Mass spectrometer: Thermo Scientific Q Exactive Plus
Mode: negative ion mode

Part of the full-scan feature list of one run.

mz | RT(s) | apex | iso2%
231.9318 | 915 | 6.0e5 | -
101.9337 | 915 | 3.4e5 | -
255.2332 | 915 | 3.1e5 | -
355.1584 | 915 | 2.9e5 | -
339.2001 | 915 | 2.6e5 | -
293.1796 | 915 | 2.5e5 | -
265.1481 | 915 | 2.2e5 | -
465.3046 | 915 | 1.9e5 | -
493.3361 | 915 | 1.7e5 | -
509.2887 | 915 | 1.6e5 | 5
311.1689 | 915 | 1.3e5 | -
758.6012 | 915 | 1.2e5 | 14
187.9420 | 915 | 1.1e5 | -
573.3316 | 915 | 1.1e5 | -
511.4007 | 915 | 9.2e4 | -
481.1574 | 916 | 2.3e5 | 14
388.2530 | 916 | 8.7e4 | -
116.9209 | 916 | 4.3e5 | 6
99.9258 | 916 | 2.6e5 | -
145.9237 | 916 | 2.1e5 | -
113.9262 | 916 | 1.6e5 | -
128.0354 | 916 | 1.2e5 | -
537.4165 | 916 | 1.1e5 | -
117.9191 | 916 | 9.5e4 | -
106.0411 | 917 | 3.4e5 | -
462.3718 | 917 | 1.2e5 | -
84.9907 | 918 | 2.6e5 | -
124.0016 | 918 | 3.5e5 | -
101.9809 | 918 | 2.2e5 | -
191.0076 | 918 | 1.6e5 | -
146.9660 | 918 | 1.2e5 | -
106.0411 | 919 | 5.0e5 | -
183.9344 | 919 | 2.8e5 | -
481.1573 | 919 | 1.3e5 | 15
381.1740 | 920 | 2.2e5 | 4
265.1481 | 920 | 1.6e5 | 6
293.1794 | 920 | 1.5e5 | -
388.2529 | 920 | 1.1e5 | -
116.9285 | 921 | 5.3e5 | -
281.2487 | 921 | 3.1e5 | -
325.1844 | 921 | 2.9e5 | -
339.2001 | 921 | 1.5e5 | 7
459.3481 | 922 | 4.2e5 | 5
101.9337 | 922 | 2.4e5 | -
327.2543 | 923 | 1.2e5 | -
84.9907 | 924 | 1.8e5 | -
124.0016 | 924 | 1.7e5 | -
116.9285 | 925 | 3.9e5 | -
467.2780 | 925 | 2.0e5 | 5
106.0410 | 926 | 9.3e5 | -
368.3170 | 926 | 8.9e4 | -
90.0098 | 927 | 3.4e5 | -
107.0364 | 927 | 3.1e5 | -
145.0520 | 927 | 3.0e5 | -
131.0363 | 927 | 3.0e5 | -
337.2057 | 927 | 2.3e5 | 2
130.0411 | 927 | 1.1e5 | -
83.0251 | 927 | 1.1e5 | -
157.0520 | 927 | 9.8e4 | -
593.4790 | 927 | 9.3e4 | -
393.2780 | 927 | 1.4e5 | 34
101.9809 | 930 | 1.3e5 | -
106.0410 | 933 | 5.3e5 | -
169.0256 | 934 | 5.3e5 | -
124.0016 | 934 | 3.5e5 | -
100.9337 | 934 | 5.9e5 | -
191.0076 | 935 | 1.7e5 | -
90.0097 | 935 | 8.7e4 | -
393.2781 | 938 | 1.5e5 | 27
457.2267 | 938 | 1.3e5 | 7
382.3331 | 939 | 2.2e5 | 3
144.9235 | 940 | 7.6e5 | -
169.0257 | 940 | 3.3e5 | -
99.9258 | 940 | 1.1e5 | -
100.9336 | 942 | 6.2e5 | -
593.4920 | 942 | 1.5e5 | 10
554.4793 | 942 | 1.2e5 | 9
169.0256 | 944 | 4.5e5 | -
90.0098 | 944 | 1.5e5 | -
131.0364 | 944 | 1.0e5 | -
430.3329 | 946 | 9.9e4 | 5
511.3103 | 947 | 9.5e4 | 4
100.9337 | 948 | 5.0e5 | -
106.0411 | 948 | 9.2e5 | -
144.9235 | 948 | 4.8e5 | -
90.0098 | 948 | 9.4e4 | -
131.0363 | 948 | 9.3e4 | -
145.0521 | 948 | 9.1e4 | -
169.0256 | 949 | 4.3e5 | -
577.3749 | 949 | 3.0e5 | 7
662.3914 | 949 | 1.0e5 | 8
115.9207 | 950 | 9.6e5 | -
144.9235 | 950 | 4.9e5 | -
106.0410 | 951 | 8.7e5 | -
144.9235 | 952 | 5.6e5 | -
169.0256 | 953 | 5.4e5 | -
116.9209 | 953 | 1.4e5 | -
101.9338 | 953 | 1.1e5 | -
144.9235 | 954 | 5.7e5 | -
183.9345 | 954 | 2.9e5 | -
90.0097 | 954 | 2.4e5 | -
131.0363 | 954 | 1.5e5 | -
145.0520 | 954 | 1.1e5 | -
84.9907 | 955 | 1.3e5 | -
145.0520 | 956 | 1.9e5 | -
131.0363 | 956 | 1.7e5 | -
116.0254 | 956 | 1.1e5 | -
90.0097 | 957 | 2.2e5 | -
107.0363 | 957 | 1.1e5 | -
130.0411 | 957 | 1.0e5 | -
83.0251 | 957 | 9.8e4 | -
144.9235 | 957 | 4.8e5 | -
124.0016 | 957 | 3.5e5 | -
191.0076 | 957 | 1.8e5 | -
84.9908 | 957 | 1.4e5 | -
131.0364 | 963 | 1.3e5 | -
116.9209 | 964 | 2.8e5 | -
107.0364 | 964 | 1.2e5 | -
90.0098 | 965 | 1.3e5 | -
113.9263 | 965 | 1.3e5 | -
383.1898 | 965 | 2.2e5 | 3
525.3260 | 965 | 9.2e4 | -
573.4528 | 965 | 3.6e5 | -
116.9209 | 965 | 3.1e5 | 2
465.3047 | 965 | 2.7e5 | 3
593.4791 | 965 | 2.6e5 | 9
116.9285 | 965 | 2.0e5 | -
231.9319 | 965 | 1.8e5 | -
101.9338 | 965 | 1.8e5 | -
99.9259 | 965 | 1.7e5 | 3
339.2002 | 965 | 1.6e5 | 5
283.2645 | 965 | 1.5e5 | -
265.1482 | 965 | 1.3e5 | 5
575.4694 | 965 | 1.2e5 | 9
145.9237 | 966 | 1.6e5 | -
676.4069 | 968 | 1.4e5 | 13
183.9345 | 968 | 2.8e5 | 3
131.0363 | 970 | 1.4e5 | -
145.0520 | 970 | 1.2e5 | -
169.0256 | 971 | 5.0e5 | -
145.0519 | 973 | 1.2e5 | -
131.0362 | 973 | 1.1e5 | -
196.0366 | 974 | 2.1e5 | -
115.9208 | 975 | 9.5e5 | -
84.9907 | 975 | 1.4e5 | -
115.9208 | 977 | 9.6e5 | -
131.0365 | 978 | 1.5e5 | -
145.0522 | 978 | 1.2e5 | -
107.0364 | 978 | 1.1e5 | -
130.0411 | 978 | 8.8e4 | -
116.9209 | 979 | 1.1e5 | -
144.9236 | 980 | 5.3e5 | -
169.0256 | 980 | 4.9e5 | -
90.0098 | 981 | 1.5e5 | -
145.0520 | 981 | 1.5e5 | -
131.0364 | 981 | 1.4e5 | 2
83.0251 | 981 | 9.9e4 | -
144.9235 | 983 | 5.2e5 | -
131.0364 | 985 | 1.4e5 | -
169.0257 | 987 | 4.5e5 | -
144.9236 | 988 | 5.5e5 | -
116.9209 | 988 | 1.2e5 | -
106.0411 | 988 | 3.3e5 | -
100.9336 | 989 | 6.5e5 | -
99.9259 | 992 | 1.0e5 | -
144.9235 | 992 | 6.0e5 | -
169.0256 | 992 | 5.1e5 | -
116.9209 | 992 | 1.3e5 | -
106.0410 | 994 | 7.0e5 | -
90.0098 | 994 | 2.3e5 | -
145.0520 | 994 | 1.7e5 | -
131.0364 | 994 | 1.6e5 | -
116.0254 | 994 | 1.3e5 | -
107.0444 | 994 | 1.1e5 | -
130.0411 | 994 | 9.3e4 | -
107.0363 | 994 | 9.1e4 | -
443.2477 | 995 | 1.3e5 | -
169.0256 | 996 | 7.3e5 | -
144.9235 | 996 | 6.5e5 | -
100.9336 | 997 | 7.8e5 | -
124.0016 | 997 | 4.6e5 | -
183.9345 | 997 | 2.8e5 | -
116.9209 | 997 | 1.4e5 | -
99.9259 | 997 | 1.1e5 | -
528.2644 | 998 | 1.3e5 | 10
90.0098 | 999 | 1.8e5 | -
131.0362 | 999 | 1.3e5 | -
145.0518 | 999 | 1.1e5 | -
116.0255 | 999 | 1.0e5 | -
90.0097 | 1002 | 1.3e5 | -
131.0364 | 1002 | 1.2e5 | -
145.0520 | 1002 | 1.2e5 | -
100.9336 | 1005 | 7.9e5 | -
101.9338 | 1005 | 8.9e4 | -
607.4221 | 1005 | 1.3e5 | 9
144.9235 | 1008 | 6.9e5 | -
169.0256 | 1008 | 4.3e5 | -
145.0519 | 1008 | 1.3e5 | -
131.0364 | 1008 | 1.2e5 | -
90.0097 | 1009 | 1.3e5 | -
